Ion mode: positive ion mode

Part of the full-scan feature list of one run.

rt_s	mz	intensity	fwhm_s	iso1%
722	122.966	5.1e0	4	-
723	415.303	3.3e1	4	-
723	241.892	2.8e1	6	-
723	101.075	1.2e1	4	-
723	352.313	9.1e0	6	-
723	511.388	6.1e0	3	-
723	116.977	2.9e0	4	-
723	410.362	3.0e1	9	-
723	313.241	2.0e1	4	-
723	533.368	8.1e0	4	-
723	529.445	7.1e0	6	-
723	100.959	6.1e0	7	-
723	303.889	6.1e0	5	-
723	488.048	2.0e0	5	-
724	182.973	3.3e1	8	-
724	117.964	1.2e1	4	-
724	101.509	1.1e1	4	-
724	110.522	9.3e0	5	-
724	167.979	4.1e0	7	-
724	102.097	4.1e0	2	-
724	171.142	3.0e0	4	-
724	112.961	1.2e1	4	-
724	172.002	7.1e0	3	-
724	499.391	5.1e0	6	-
725	394.345	1.6e1	2	-
725	128.952	2.6e1	7	-
725	112.518	2.1e1	6	-
725	358.265	1.1e1	4	-
727	440.359	3.4e1	8	-
727	424.361	2.3e1	6	-
727	114.962	7.1e0	4	-
727	195.989	4.1e0	4	-
727	111.807	3.0e0	4	-
728	322.303	9.1e0	6	-
728	597.305	8.1e0	6	-
728	410.349	2.7e1	4	-
728	454.383	2.0e1	6	-
728	112.958	1.1e1	4	-
728	455.292	1.0e1	7	-
728	259.879	4.1e0	4	-
728	178.982	3.0e0	5	-
729	140.956	1.1e1	4	-
729	138.979	1.1e1	8	-
729	415.310	2.6e1	2	-
729	284.918	1.2e1	5	-
729	532.394	1.0e1	4	-
729	146.983	8.1e0	3	-
729	411.330	5.8e0	2	-
729	131.973	3.0e0	6	-
730	100.015	1.1e1	5	-
730	101.511	9.7e0	4	-
730	127.971	5.1e0	4	-
730	109.521	5.1e0	2	-
730	143.963	3.0e1	3	-
730	100.963	5.1e0	8	-
730	208.931	4.1e0	3	-
731	366.332	3.2e1	6	-
731	112.520	2.1e1	5	-
731	258.903	1.5e1	4	-
731	366.326	2.7e1	3	-
731	415.305	2.2e1	3	-
731	380.336	1.9e1	3	-
731	361.243	7.1e0	4	-
731	259.914	4.1e0	4	-
732	424.356	1.8e1	4	-
732	340.357	3.0e0	7	-
732	497.350	3.8e1	4	-
733	108.028	3.0e0	2	-
733	520.344	3.0e0	4	-
733	143.968	3.6e1	3	-
733	114.014	6.1e0	5	-
733	598.316	3.0e0	4	-
734	159.970	1.0e1	4	-
734	113.019	2.3e1	7	-
734	223.992	1.7e1	4	-
735	156.969	7.1e0	5	-
735	100.954	6.1e0	3	-
735	110.975	4.1e0	7	-
735	101.962	3.0e0	7	-
735	144.985	8.1e0	5	-
735	101.005	6.1e0	5	-
735	108.959	4.1e0	8	-
735	131.532	4.1e0	2	-
735	113.526	3.0e0	4	-
736	277.185	1.1e1	5	-
736	140.957	1.0e1	5	-
736	184.991	3.5e1	5	-
736	532.385	5.2e0	3	-
736	498.220	3.0e0	4	-
737	140.998	2.9e1	10	-
737	489.359	2.0e0	5	-
738	154.997	1.5e1	4	-
738	114.023	5.0e0	3	-
738	241.891	3.2e1	4	-
738	128.956	2.0e1	11	-
738	111.967	9.8e0	4	-
739	117.963	1.0e1	4	-
739	580.292	4.1e0	4	-
739	410.341	9.1e0	7	-
739	159.966	7.1e0	4	-
739	183.976	5.1e0	4	-
740	126.975	7.1e0	8	-
740	112.250	4.1e0	3	-
740	113.735	2.0e0	4	-
741	115.969	2.8e1	5	-
741	100.957	6.1e0	3	-
741	335.250	9.1e0	7	-
741	161.982	5.1e0	4	-
742	101.073	1.0e1	7	-
742	155.985	6.1e0	4	-
742	600.494	5.1e0	5	-
742	102.033	4.6e0	6	-
742	113.510	4.1e0	5	-
742	113.016	3.1e1	23	-
742	156.977	1.1e1	4	-
742	415.305	7.1e0	4	-
743	165.989	1.7e1	8	-
743	112.516	1.7e1	7	-
743	256.918	8.1e0	3	-
743	166.984	4.1e0	6	-
743	102.091	4.1e0	6	-
743	293.887	3.0e0	5	-
743	275.876	3.2e0	3	-
743	101.974	3.0e0	6	-
744	112.083	2.0e0	5	-
744	149.021	8.1e0	3	-
744	715.213	3.0e0	6	-
745	146.984	9.1e0	5	-
745	167.985	8.1e0	3	-
745	205.198	4.1e0	6	-
745	482.447	2.0e0	4	-
746	100.013	1.3e1	11	-
746	130.018	5.1e0	4	-
746	179.992	3.0e0	4	-
747	112.518	2.3e1	10	-
747	101.010	1.1e1	5	-
747	424.077	5.1e0	3	-
747	140.956	1.9e1	5	-
747	159.968	8.1e0	9	-
747	273.166	5.1e0	6	-
747	109.018	5.1e0	2	-
747	166.984	4.1e0	6	-
747	287.916	4.1e0	3	-
747	111.674	2.0e0	4	-
748	153.962	1.0e1	4	-
748	101.068	9.1e0	7	-
748	231.946	4.1e0	2	-
749	100.011	8.7e0	5	-
749	557.471	3.0e0	5	-
749	244.887	6.1e0	5	-
749	487.766	2.0e0	6	-
750	424.380	3.0e0	5	-
750	223.994	2.8e1	8	-
750	149.025	2.2e1	7	-
750	130.969	1.6e1	3	-
750	140.954	1.2e1	4	-
751	313.902	8.1e0	3	-
751	384.838	3.0e0	5	-
752	301.144	1.3e1	5	-
752	114.017	6.5e0	4	-
752	176.978	2.0e0	5	-
753	109.019	4.1e0	6	-
753	112.517	2.0e1	3	-
753	124.958	9.1e0	6	-
753	517.394	7.1e0	5	-
754	243.891	2.4e1	14	-
754	100.014	1.3e1	13	-
754	556.451	7.1e0	3	-
754	102.130	5.1e0	5	-
754	117.958	1.2e1	6	-
754	124.971	7.3e0	4	-
754	600.472	3.0e0	3	-
755	143.965	3.5e1	3	-
755	102.033	4.3e0	6	-
755	101.509	1.0e1	10	-
755	178.995	1.0e1	3	-
756	125.966	9.1e0	3	-
756	452.395	6.1e0	2	-
756	110.949	4.1e0	5	-
756	265.883	3.0e0	4	-
756	522.363	2.9e1	3	-
756	165.990	2.5e1	4	-
756	473.353	1.8e1	4	-
756	112.962	7.1e0	4	-
756	102.089	4.1e0	4	-
756	365.803	3.0e0	3	-
757	153.962	6.4e0	5	-
758	109.016	3.0e0	5	-
758	137.969	1.4e1	5	-
758	102.508	7.1e0	6	-
758	149.952	5.1e0	4	-
759	149.029	2.5e1	5	-
759	117.967	1.1e1	4	-
759	256.920	1.1e1	4	-
759	303.902	4.1e0	4	-
759	115.968	3.4e1	25	-
759	128.956	2.1e1	17	-
759	276.060	5.1e0	5	-
760	429.319	2.5e1	4	-
760	145.958	1.9e1	11	-
760	338.289	7.9e0	3	-
760	101.014	7.1e0	6	-
760	147.971	6.1e0	3	-
761	223.992	3.0e1	12	-
761	301.151	9.1e0	4	-
761	163.999	7.1e0	6	-
761	254.923	6.1e0	3	-
761	510.299	6.1e0	2	-
761	158.007	1.2e1	6	-
761	474.356	8.4e0	6	-
762	112.966	1.1e1	7	-
762	101.072	1.1e1	8	-
762	102.086	4.1e0	3	-
762	429.328	3.3e1	7	-
762	111.985	1.1e1	6	-
762	127.974	4.1e0	4	-
762	101.966	3.0e0	7	-
763	509.296	2.0e1	3	-
763	241.891	3.3e1	7	-
763	101.508	7.8e0	4	-
763	183.969	7.1e0	3	-
763	266.890	4.1e0	4	-
764	272.902	8.1e0	5	-
765	149.021	1.2e1	4	-
765	125.965	9.1e0	5	-
765	240.893	6.1e0	3	-
766	128.952	2.1e1	12	-
766	117.961	1.6e1	3	-
766	101.512	1.2e1	7	-
766	468.397	1.1e1	9	-
766	110.522	8.1e0	5	-
766	556.471	5.1e0	5	-
766	103.955	3.0e0	5	-
767	101.008	1.1e1	6	-
767	108.022	6.1e0	5	-
767	109.964	6.1e0	2	-
767	140.481	4.1e0	5	-
767	165.991	2.3e1	7	-
767	256.923	1.1e1	4	-
767	109.021	5.1e0	3	-
768	182.961	2.8e1	3	-
768	407.335	1.0e1	6	-
768	111.854	3.0e0	3	-
768	473.348	1.7e1	6	-
768	286.902	4.1e0	4	-
768	281.056	3.0e0	4	-
769	241.888	2.7e1	10	-
769	140.998	2.5e1	3	-
769	130.968	1.8e1	12	-
769	303.897	6.6e0	3	-
769	103.970	3.0e0	5	-
770	223.992	2.7e1	5	-
770	137.968	1.5e1	8	-
770	161.970	3.0e0	5	-
770	158.006	9.5e0	4	-
770	151.977	3.0e0	4	-
771	182.976	3.8e1	4	-
771	101.961	4.1e0	5	-
771	125.966	9.1e0	5	-
771	114.972	9.1e0	5	-
771	126.969	8.4e0	6	-
771	114.014	8.1e0	7	-
771	101.016	7.1e0	2	-
771	517.376	4.1e0	5	-
771	112.809	2.0e0	4	-
772	154.969	3.2e1	2	-
772	178.994	1.1e1	3	-
772	111.733	2.0e0	3	-
773	141.988	3.4e1	6	-
773	112.519	3.0e1	26	-
773	144.992	1.1e1	4	-
773	509.303	7.1e0	3	-
773	113.519	5.2e0	7	-
773	424.371	9.1e0	4	-
774	115.967	3.3e1	12	-
774	108.967	8.1e0	5	-
774	183.964	8.1e0	4	-
774	150.985	3.0e0	5	-
774	249.902	3.5e0	6	-
775	156.998	1.0e1	4	-
775	101.506	8.4e0	6	-
775	112.959	9.1e0	7	-
775	109.023	4.1e0	6	-
775	109.971	3.0e0	5	-
776	429.328	1.8e1	5	-
776	337.275	2.6e1	6	-
776	512.441	5.1e0	5	-
777	117.962	1.6e1	6	-
777	100.013	1.9e1	10	-
777	101.071	1.2e1	7	-
777	272.908	3.0e0	4	-
778	241.888	3.4e1	9	-
778	165.994	2.4e1	4	-
778	149.027	1.0e1	11	-
778	126.974	7.1e0	5	-
778	108.963	7.1e0	5	-
778	404.828	3.0e0	5	-
778	113.131	2.0e0	8	-
779	101.013	1.2e1	4	-
779	243.888	2.1e1	4	-
779	145.960	1.9e1	6	-
779	284.920	1.8e1	4	-
779	146.982	6.9e0	3	-
779	270.894	5.1e0	5	-
779	102.016	4.1e0	3	-
780	100.010	1.5e1	6	-
780	124.963	8.1e0	5	-
780	240.901	3.0e0	4	-
780	100.963	9.1e0	4	-
781	169.979	5.1e0	3	-
781	127.978	3.0e0	7	-
781	297.237	2.0e0	3	-
781	113.967	3.7e1	9	-
781	113.015	3.2e1	4	-
781	140.954	8.9e0	5	-
782	112.522	2.9e1	9	-
782	165.990	1.8e1	2	-
782	137.967	1.7e1	9	-
782	125.964	9.7e0	4	-
782	109.018	3.0e0	3	-
782	144.988	1.4e1	3	-
782	286.906	1.2e1	4	-
782	127.978	3.0e0	7	-
782	112.114	2.0e0	5	-
783	102.503	5.1e0	5	-
783	130.968	1.8e1	4	-
783	308.897	4.1e0	3	-
783	418.244	2.0e0	4	-
784	100.013	1.5e1	2	-
784	282.915	1.5e1	4	-
784	195.999	6.1e0	4	-
784	363.313	5.1e0	5	-
784	178.996	1.3e1	3	-
784	102.130	8.1e0	4	-
784	101.959	5.1e0	6	-
784	182.190	4.1e0	3	-
784	621.164	3.0e0	4	-
785	101.510	1.2e1	7	-
785	245.881	1.1e1	4	-
785	101.072	1.0e1	6	-
785	130.005	4.1e0	4	-
786	115.967	2.7e1	6	-
786	284.916	1.9e1	6	-
786	131.533	5.1e0	3	-
786	368.822	2.0e0	6	-
786	111.857	5.1e0	5	-
786	140.471	3.0e0	9	-
787	313.908	7.1e0	4	-
787	207.031	3.0e0	4	-
788	100.014	1.6e1	16	-
788	159.968	8.2e0	6	-
788	239.891	5.1e0	3	-
788	145.963	1.5e1	4	-
788	389.816	5.1e0	5	-
788	109.516	3.0e0	2	-
789	101.070	1.3e1	4	-
789	245.882	1.0e1	4	-
789	124.959	7.1e0	12	-
789	101.972	4.1e0	2	-
789	129.956	3.0e0	3	-
790	113.017	3.5e1	30	-
790	644.650	2.0e0	4	-
790	183.967	6.1e0	3	-
790	111.916	5.1e0	5	-
790	100.251	2.0e0	5	-
791	126.967	6.1e0	4	-
791	103.958	4.1e0	3	-
791	178.995	8.1e0	5	-
791	155.966	7.1e0	3	-
792	154.969	2.4e1	4	-
792	196.004	9.1e0	6	-
793	112.520	2.9e1	12	-
793	100.961	1.1e1	6	-
793	101.014	9.1e0	6	-
793	111.965	6.1e0	6	-
793	158.967	3.6e1	11	-
793	337.277	2.1e1	9	-
793	145.958	2.1e1	5	-
794	223.996	2.1e1	5	-
794	174.964	4.1e0	4	-
795	182.972	3.3e1	4	-
795	241.893	3.2e1	7	-
795	149.021	5.1e0	6	-
795	112.278	3.0e0	4	-
795	111.266	2.0e0	5	-
796	140.999	3.8e1	8	-
796	101.077	1.5e1	3	-
796	245.878	1.3e1	5	-
796	482.406	5.1e0	3	-
796	160.979	5.1e0	6	-
796	158.008	8.1e0	6	-
797	137.968	1.5e1	10	-
797	270.601	5.1e0	5	-
797	108.965	5.1e0	5	-
797	179.997	4.1e0	3	-
797	312.268	3.1e1	13	-
797	100.964	7.0e0	3	-
797	102.132	4.5e0	3	-
798	639.135	1.2e1	5	-
798	111.969	7.7e0	3	-
